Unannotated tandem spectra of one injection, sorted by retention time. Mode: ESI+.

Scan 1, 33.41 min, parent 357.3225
57.0713:22 71.0803:14 71.0895:30 87.0413:32 115.0400:45 133.0453:28 149.1259:16 244.8751:15 252.9695:21 256.8637:34 276.2850:16 294.2768:17 296.2860:22 311.3151:100

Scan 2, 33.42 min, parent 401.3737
83.0900:10 135.1190:6 184.1680:4 310.3069:100

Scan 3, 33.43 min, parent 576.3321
119.0858:51 133.0644:13 199.0946:5 235.1562:13 263.1252:30 307.1190:2 397.1999:37 531.2708:100 576.3250:3

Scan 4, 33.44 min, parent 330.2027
70.0681:26 73.0661:27 77.0264:64 83.0874:19 88.0756:70 98.9840:100

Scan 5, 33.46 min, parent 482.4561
89.0577:28 133.0884:20 157.0828:8 177.1108:26 200.1923:9 228.2272:4 228.2404:2 271.2554:8 283.1534:3 283.1783:35 465.3733:100 465.3955:7 482.4503:63

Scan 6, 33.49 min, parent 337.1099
98.9754:29 149.0268:18 233.0798:22 296.1206:100

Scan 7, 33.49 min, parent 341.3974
60.0830:3 91.0590:4 151.0534:4 152.0611:19 165.0706:10 167.0841:2 181.0630:4 215.0257:9 228.0949:6 229.0349:6 229.0442:3 230.0400:2 251.0523:4 341.3969:100

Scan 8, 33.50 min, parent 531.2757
91.0540:4 105.0685:2 107.0859:2 111.0441:6 119.0853:100 133.0660:21 135.0763:3 157.0500:4 159.1144:3 235.1365:4 243.0965:7 411.1773:2 531.2779:54

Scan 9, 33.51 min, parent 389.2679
73.0488:21 74.0550:7 191.0031:6 207.0276:14 249.9799:7 250.9718:21 251.9728:28 266.0190:9 266.9990:33 267.9999:90 282.0499:18 356.0731:100 372.1010:12 372.1175:6

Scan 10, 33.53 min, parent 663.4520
495.2591:44 607.3798:100 607.4075:48 663.4477:69

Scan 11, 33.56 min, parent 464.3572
171.1370:100 207.0321:5

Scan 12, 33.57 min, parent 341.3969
60.0810:2 91.0598:2 152.0653:11 165.0727:2 182.0712:3 215.0285:2 228.0873:2 229.0448:5 247.0456:1 251.0477:1 265.0716:2 341.3956:100

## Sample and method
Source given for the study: vinegar
Acquired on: Agilent 5977B,  TripleTOF5600
Material: commercial vinegar
Study: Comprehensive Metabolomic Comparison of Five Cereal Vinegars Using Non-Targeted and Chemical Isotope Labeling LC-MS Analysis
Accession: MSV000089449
